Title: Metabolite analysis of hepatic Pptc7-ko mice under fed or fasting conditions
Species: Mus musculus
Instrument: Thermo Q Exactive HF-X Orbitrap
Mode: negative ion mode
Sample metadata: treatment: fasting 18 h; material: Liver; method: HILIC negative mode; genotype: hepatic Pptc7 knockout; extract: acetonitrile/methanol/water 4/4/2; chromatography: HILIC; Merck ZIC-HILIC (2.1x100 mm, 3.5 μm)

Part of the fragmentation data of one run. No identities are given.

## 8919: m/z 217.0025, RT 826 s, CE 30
peak 217.0026 35, peak 174.9917 47, peak 156.9433 3, peak 59.0127 100

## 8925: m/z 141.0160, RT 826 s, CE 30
peak 113.4704 5, peak 85.6461 5, peak 80.9085 5, peak 79.7421 5, peak 73.4587 5, peak 60.3069 5, peak 59.0127 100, peak 52.8441 5, peak 51.4435 5

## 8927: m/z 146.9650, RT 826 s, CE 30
peak 146.9655 3, peak 137.4304 3, peak 84.9615 3, peak 70.6520 3, peak 69.4745 3, peak 63.5472 3, peak 61.9873 100, peak 61.4533 3, peak 55.3505 3

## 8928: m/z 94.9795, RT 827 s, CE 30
peak 94.9796 29, peak 76.9690 100

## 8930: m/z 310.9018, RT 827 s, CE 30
peak 292.8914 57, peak 274.8808 100, peak 232.9243 2

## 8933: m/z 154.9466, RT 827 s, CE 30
peak 154.9465 38, peak 136.9358 4, peak 59.0127 100

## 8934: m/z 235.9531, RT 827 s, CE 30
peak 217.9091 4, peak 61.9872 100

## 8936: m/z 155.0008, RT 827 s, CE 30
peak 136.9358 4, peak 59.0127 100

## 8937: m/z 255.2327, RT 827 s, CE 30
peak 255.2329 100, peak 236.9379 1, peak 194.9392 2, peak 176.9285 1, peak 172.9572 10, peak 154.9465 11

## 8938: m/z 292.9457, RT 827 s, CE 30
peak 274.8808 100, peak 232.9244 17

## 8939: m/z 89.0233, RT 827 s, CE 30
peak 89.0234 100, peak 87.0077 2, peak 71.0128 2, peak 52.0300 1

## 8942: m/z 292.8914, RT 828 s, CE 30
peak 292.8914 24, peak 274.8808 100, peak 232.9244 18

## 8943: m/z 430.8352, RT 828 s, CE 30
peak 412.8250 100

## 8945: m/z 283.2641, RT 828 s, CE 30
peak 283.2642 100, peak 201.0248 1

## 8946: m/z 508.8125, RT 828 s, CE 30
peak 508.8129 100, peak 490.8023 44, peak 412.8250 5

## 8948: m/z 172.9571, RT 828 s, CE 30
peak 172.9572 13, peak 154.9465 100

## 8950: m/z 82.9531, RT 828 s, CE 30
peak 82.9531 100, peak 66.9581 3

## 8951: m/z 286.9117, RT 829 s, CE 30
peak 232.9244 100

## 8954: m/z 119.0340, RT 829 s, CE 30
peak 112.5560 59, peak 107.2720 50, peak 106.6264 61, peak 104.9819 50, peak 103.5302 58, peak 94.0288 100, peak 79.3080 54, peak 63.7444 55, peak 52.2917 55, peak 51.3253 50

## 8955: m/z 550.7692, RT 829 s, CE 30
peak 550.7692 100, peak 532.7581 54, peak 508.8115 3, peak 415.8221 2, peak 392.1519 2, peak 327.6502 2, peak 310.0250 2, peak 280.0715 2, peak 274.8809 10, peak 227.8416 4, peak 136.9662 2, peak 133.0422 2, peak 90.0633 2, peak 85.8811 2

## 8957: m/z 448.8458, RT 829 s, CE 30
peak 412.8250 100

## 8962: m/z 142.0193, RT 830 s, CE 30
peak 130.9200 14, peak 70.0947 15, peak 60.0161 80, peak 59.0128 100

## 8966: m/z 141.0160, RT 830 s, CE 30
peak 121.1095 7, peak 116.8937 6, peak 97.4797 6, peak 77.1955 6, peak 70.1852 7, peak 62.3912 6, peak 59.0127 100, peak 52.7309 6

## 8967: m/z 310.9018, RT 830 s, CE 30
peak 292.8913 56, peak 274.8808 100

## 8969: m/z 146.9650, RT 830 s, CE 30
peak 121.1051 3, peak 114.3408 3, peak 110.3448 3, peak 93.4595 3, peak 75.3819 3, peak 62.7401 3, peak 61.9872 100, peak 60.1740 2, peak 59.9872 3, peak 58.7705 3, peak 54.0861 3

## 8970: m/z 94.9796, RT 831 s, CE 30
peak 94.9796 27, peak 76.9690 100

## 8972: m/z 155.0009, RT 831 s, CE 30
peak 136.9358 4, peak 59.0128 100

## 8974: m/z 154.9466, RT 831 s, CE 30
peak 154.9465 34, peak 136.9358 3, peak 59.0127 100

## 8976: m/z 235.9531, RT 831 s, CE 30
peak 217.9090 3, peak 61.9872 100

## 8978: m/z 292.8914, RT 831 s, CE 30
peak 292.8914 25, peak 274.8809 100, peak 232.9244 17
